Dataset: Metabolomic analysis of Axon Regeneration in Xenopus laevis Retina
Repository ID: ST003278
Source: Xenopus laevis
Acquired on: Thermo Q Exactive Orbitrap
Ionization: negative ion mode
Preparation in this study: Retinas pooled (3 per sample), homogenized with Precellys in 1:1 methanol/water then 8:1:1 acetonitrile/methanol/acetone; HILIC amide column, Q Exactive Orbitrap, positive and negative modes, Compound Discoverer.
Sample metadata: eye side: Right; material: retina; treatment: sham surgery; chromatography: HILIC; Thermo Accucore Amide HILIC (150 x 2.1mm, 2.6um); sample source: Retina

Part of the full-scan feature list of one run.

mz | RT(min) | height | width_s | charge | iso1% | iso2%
224.8267 | 2.25 | 1.4e5 | 4 | - | - | -
172.8672 | 2.25 | 1.3e5 | 4 | - | - | -
241.8989 | 2.25 | 1.3e5 | 5 | - | - | -
141.8672 | 2.25 | 1.2e5 | 7 | - | - | -
166.8325 | 2.25 | 1.2e5 | 7 | - | - | -
128.9586 | 2.25 | 1.1e5 | 4 | - | - | -
105.0181 | 2.25 | 1.1e5 | 10 | - | - | -
125.8992 | 2.25 | 1.1e5 | 5 | - | - | -
314.1127 | 2.25 | 1.1e5 | 5 | - | - | -
125.8981 | 2.25 | 1.0e5 | 6 | - | - | -
161.8416 | 2.25 | 9.8e4 | 4 | - | - | -
197.8894 | 2.25 | 9.4e4 | 12 | - | - | -
121.9120 | 2.25 | 8.3e4 | 7 | - | - | -
212.8844 | 2.25 | 7.5e4 | 6 | - | - | -
169.8490 | 2.25 | 7.1e4 | 4 | - | - | -
146.9651 | 2.25 | 7.0e4 | 9 | - | - | -
209.8335 | 2.25 | 6.0e4 | 5 | - | - | -
258.8297 | 2.25 | 5.9e4 | 6 | - | - | -
305.9635 | 2.25 | 5.5e4 | 9 | - | - | -
200.8051 | 2.25 | 5.3e4 | 6 | - | - | -
268.7530 | 2.25 | 5.1e4 | 6 | - | - | -
263.1153 | 2.25 | 4.8e4 | 5 | - | - | -
138.0187 | 2.25 | 4.6e4 | 6 | - | - | -
332.1231 | 2.25 | 4.5e4 | 7 | - | - | -
107.9927 | 2.28 | 1.5e5 | 5 | - | - | -
336.0780 | 2.28 | 8.1e4 | 5 | - | - | -
277.1308 | 2.28 | 6.0e4 | 7 | - | - | -
249.0993 | 2.28 | 3.7e4 | 7 | - | - | -
159.9936 | 2.28 | 2.9e4 | 9 | - | - | -
156.0555 | 2.35 | 2.1e5 | 4 | - | - | -
87.7239 | 2.37 | 1.4e5 | 5 | - | - | -
264.1355 | 2.38 | 2.6e5 | 9 | - | - | -
87.7231 | 2.38 | 1.7e5 | 10 | - | - | -
835.5128 | 2.38 | 1.7e5 | 10 | - | - | -
252.0142 | 2.38 | 1.3e5 | 19 | - | - | -
158.8458 | 2.38 | 1.2e5 | 4 | - | - | -
156.0556 | 2.40 | 2.2e5 | 4 | - | - | -
87.7257 | 2.40 | 2.0e5 | 6 | - | - | -
87.7243 | 2.40 | 1.9e5 | 20 | - | - | -
90.5176 | 2.40 | 1.2e5 | 6 | - | - | -
201.1222 | 2.42 | 2.5e5 | 18 | - | - | -
231.9315 | 2.42 | 1.9e5 | 9 | - | - | -
80.9730 | 2.42 | 1.9e5 | 41 | - | - | -
789.5237 | 2.42 | 1.2e5 | 9 | - | - | -
87.7275 | 2.44 | 1.8e5 | 14 | - | - | -
87.7267 | 2.44 | 1.8e5 | 6 | - | - | -
181.0343 | 2.44 | 1.1e5 | 13 | - | - | -
126.9212 | 2.44 | 1.1e5 | 7 | - | - | -
169.9910 | 2.44 | 6.9e4 | 8 | - | - | -
834.5086 | 2.45 | 2.6e5 | 8 | - | - | -
372.1302 | 2.45 | 2.5e5 | 18 | - | - | -
164.0040 | 2.45 | 2.2e5 | 17 | - | - | -
136.0272 | 2.45 | 2.0e5 | 16 | - | - | -
168.9886 | 2.45 | 1.6e5 | 18 | - | - | -
300.0967 | 2.45 | 1.5e5 | 39 | - | - | -
289.0678 | 2.45 | 1.1e5 | 8 | - | - | -
164.1015 | 2.47 | 2.5e5 | 17 | - | - | -
87.7278 | 2.49 | 1.1e5 | 25 | - | - | -
87.7291 | 2.49 | 1.0e5 | 10 | - | - | -
192.9283 | 2.51 | 2.3e5 | 15 | - | - | -
171.0071 | 2.51 | 1.8e5 | 19 | - | - | -
114.9887 | 2.51 | 1.2e5 | 26 | - | - | -
344.9793 | 2.51 | 1.0e5 | 16 | - | - | -
187.0969 | 2.52 | 1.2e5 | 24 | - | - | -
139.0009 | 2.54 | 2.8e5 | 17 | - | - | -
386.0748 | 2.54 | 1.7e5 | 9 | - | - | -
116.0342 | 2.56 | 2.2e5 | 18 | - | - | -
182.0394 | 2.56 | 1.9e5 | 24 | - | - | -
789.5387 | 2.56 | 1.6e5 | 23 | - | - | -
206.0124 | 2.56 | 1.3e5 | 10 | - | - | -
140.9851 | 2.56 | 1.0e5 | 7 | - | - | -
488.0749 | 2.56 | 7.5e4 | 21 | - | - | -
172.0798 | 2.58 | 1.3e5 | 21 | - | - | -
135.0037 | 2.58 | 1.2e5 | 40 | - | - | -
422.2302 | 2.58 | 1.1e5 | 12 | - | - | -
90.9780 | 2.59 | 2.1e5 | 9 | - | - | -
107.9927 | 2.63 | 2.2e5 | 45 | - | - | -
116.9274 | 2.63 | 2.1e5 | 12 | - | - | -
993.6784 | 2.65 | 7.7e4 | 10 | - | - | -
87.7282 | 2.65 | 6.9e4 | 6 | - | - | -
160.0220 | 2.66 | 1.3e5 | 34 | - | - | -
789.5215 | 2.66 | 1.3e5 | 6 | - | - | -
170.8700 | 2.66 | 9.6e4 | 5 | - | - | -
220.0990 | 2.68 | 8.5e4 | 15 | - | - | -
152.9245 | 2.68 | 7.8e4 | 8 | - | - | -
253.8268 | 2.68 | 7.2e4 | 20 | - | - | -
158.8457 | 2.68 | 6.8e4 | 6 | - | - | -
226.8238 | 2.68 | 4.9e4 | 9 | - | - | -
156.0556 | 2.70 | 2.4e5 | 7 | - | - | -
73.9693 | 2.70 | 1.2e5 | 8 | - | - | -
311.1689 | 2.70 | 1.1e5 | 13 | - | - | -
294.9824 | 2.70 | 7.0e4 | 7 | - | - | -
149.0446 | 2.75 | 1.2e5 | 24 | - | - | -
194.9237 | 2.75 | 7.9e4 | 13 | - | - | -
172.0956 | 2.75 | 6.1e4 | 6 | - | - | -
91.0408 | 2.79 | 7.1e4 | 17 | - | - | -
90.9526 | 2.80 | 1.4e5 | 15 | - | - | -
433.2361 | 2.80 | 7.7e4 | 15 | - | - | -
265.1481 | 2.80 | 5.4e4 | 12 | - | - | -
105.9592 | 2.82 | 2.0e5 | 31 | - | - | -
789.5321 | 2.82 | 1.5e5 | 10 | - | - | -
336.0781 | 2.82 | 1.4e5 | 19 | - | - | -
124.9539 | 2.82 | 9.2e4 | 17 | - | - | -
220.0999 | 2.82 | 8.1e4 | 7 | - | - | -
220.8140 | 2.82 | 6.8e4 | 10 | - | - | -
254.0121 | 2.82 | 5.5e4 | 6 | - | - | -
328.1280 | 2.84 | 2.2e5 | 14 | - | - | -
156.0558 | 2.86 | 2.8e5 | 10 | - | - | -
209.8334 | 2.86 | 2.2e5 | 41 | - | - | -
314.1125 | 2.86 | 2.2e5 | 18 | - | - | -
222.8296 | 2.86 | 1.9e5 | 18 | - | - | -
392.1926 | 2.86 | 1.8e5 | 9 | - | - | -
118.0134 | 2.86 | 1.6e5 | 30 | - | - | -
164.0570 | 2.86 | 1.2e5 | 22 | - | - | -
287.0782 | 2.86 | 1.2e5 | 16 | - | - | -
170.8701 | 2.86 | 1.1e5 | 12 | - | - | -
258.8190 | 2.86 | 9.2e4 | 25 | - | - | -
218.8169 | 2.86 | 7.2e4 | 12 | - | - | -
196.8422 | 2.86 | 7.1e4 | 10 | - | - | -
221.8521 | 2.86 | 6.9e4 | 19 | - | - | -
277.1307 | 2.86 | 6.6e4 | 19 | - | - | -
162.9020 | 2.86 | 6.1e4 | 8 | - | - | -
170.0714 | 2.86 | 5.2e4 | 16 | - | - | -
219.8550 | 2.86 | 4.7e4 | 7 | - | - | -
789.5070 | 2.87 | 9.1e4 | 14 | - | - | -
144.9225 | 2.87 | 6.3e4 | 18 | - | - | -
256.8219 | 2.89 | 7.6e4 | 22 | - | - | -
209.0564 | 2.91 | 1.8e5 | 31 | - | - | -
158.0814 | 2.91 | 1.2e5 | 7 | - | - | -
789.4932 | 2.91 | 9.9e4 | 18 | - | - | -
152.9245 | 2.91 | 6.0e4 | 9 | - | - | -
159.9935 | 2.91 | 5.8e4 | 23 | - | - | -
878.5929 | 2.93 | 1.4e5 | 3 | - | - | -
848.5454 | 2.93 | 1.3e5 | 6 | - | - | -
137.0234 | 2.93 | 8.8e4 | 20 | - | - | -
128.0342 | 2.93 | 8.3e4 | 15 | - | - | -
193.0348 | 2.93 | 7.6e4 | 17 | - | - | -
167.8360 | 2.93 | 6.7e4 | 10 | - | - | -
156.0557 | 2.94 | 2.4e5 | 5 | - | - | -
244.9853 | 2.94 | 2.3e5 | 21 | - | - | -
147.0290 | 2.94 | 5.7e4 | 10 | - | - | -
328.1281 | 2.96 | 1.6e5 | 15 | - | - | -
152.0286 | 2.96 | 1.3e5 | 27 | - | - | -
922.5616 | 2.98 | 1.9e5 | 28 | - | - | -
125.8983 | 2.98 | 1.4e5 | 35 | - | - | -
220.0992 | 2.98 | 1.1e5 | 13 | - | - | -
509.2886 | 2.98 | 9.9e4 | 25 | - | - | -
234.9874 | 2.98 | 9.2e4 | 14 | - | - | -
115.0196 | 2.98 | 6.9e4 | 6 | - | - | -
112.9981 | 3.00 | 5.2e4 | 9 | - | - | -
131.0702 | 3.00 | 4.6e4 | 12 | - | - | -
156.0557 | 3.01 | 2.8e5 | 6 | - | - | -
214.0214 | 3.01 | 9.6e4 | 20 | - | - | -
173.1076 | 3.03 | 8.4e4 | 17 | - | - | -
178.9766 | 3.05 | 2.3e5 | 4 | - | - | -
265.0192 | 3.05 | 6.7e4 | 6 | - | - | -
789.5200 | 3.07 | 1.0e5 | 25 | - | - | -
196.8422 | 3.07 | 5.7e4 | 13 | - | - | -
197.0311 | 3.08 | 1.6e5 | 13 | - | - | -
191.8545 | 3.08 | 1.3e5 | 32 | - | - | -
392.1928 | 3.08 | 1.0e5 | 7 | - | - | -
220.8139 | 3.08 | 9.0e4 | 16 | - | - | -
138.0115 | 3.08 | 6.0e4 | 9 | - | - | -
91.0135 | 3.10 | 2.7e5 | 7 | - | - | -
228.9939 | 3.10 | 1.4e5 | 16 | - | - | -
287.1516 | 3.10 | 1.3e5 | 54 | - | - | -
158.0814 | 3.10 | 9.7e4 | 9 | - | - | -
325.1845 | 3.10 | 9.6e4 | 48 | - | - | -
91.0401 | 3.10 | 8.7e4 | 45 | - | - | -
87.7239 | 3.10 | 8.5e4 | 25 | - | - | -
91.0316 | 3.10 | 7.0e4 | 16 | - | - | -
157.8715 | 3.12 | 2.8e5 | 12 | - | - | -
90.9328 | 3.12 | 1.2e5 | 20 | - | - | -
247.1282 | 3.12 | 8.9e4 | 25 | - | - | -
91.0738 | 3.12 | 6.3e4 | 22 | - | - | -
182.8099 | 3.12 | 4.6e4 | 20 | - | - | -
265.1480 | 3.14 | 6.7e4 | 10 | - | - | -
136.0335 | 3.17 | 1.1e5 | 20 | - | - | -
116.0206 | 3.17 | 7.2e4 | 6 | - | - | -
342.1197 | 3.17 | 7.0e4 | 9 | - | - | -
146.0450 | 3.19 | 7.5e4 | 39 | - | - | -
90.9727 | 3.19 | 7.1e4 | 36 | - | - | -
144.9908 | 3.20 | 1.8e5 | 55 | - | - | -
87.7256 | 3.20 | 9.6e4 | 13 | - | - | -
127.0139 | 3.20 | 7.9e4 | 7 | - | - | -
103.0025 | 3.20 | 7.0e4 | 37 | - | - | -
992.5547 | 3.20 | 5.7e4 | 7 | - | - | -
142.8957 | 3.22 | 7.7e4 | 19 | - | - | -
93.0089 | 3.22 | 7.0e4 | 4 | - | - | -
198.8079 | 3.24 | 2.7e5 | 50 | - | - | -
87.7245 | 3.24 | 1.2e5 | 7 | - | - | -
161.0712 | 3.24 | 1.1e5 | 31 | - | - | -
422.2305 | 3.24 | 8.4e4 | 9 | - | - | -
170.8701 | 3.24 | 8.0e4 | 26 | - | - | -
90.5176 | 3.24 | 7.4e4 | 18 | - | - | -
164.0568 | 3.24 | 6.3e4 | 10 | - | - | -
152.9245 | 3.24 | 4.8e4 | 10 | - | - | -
126.0298 | 3.26 | 5.9e4 | 8 | - | - | -
194.9237 | 3.27 | 8.7e4 | 22 | - | - | -
128.0343 | 3.27 | 7.0e4 | 24 | - | - | -
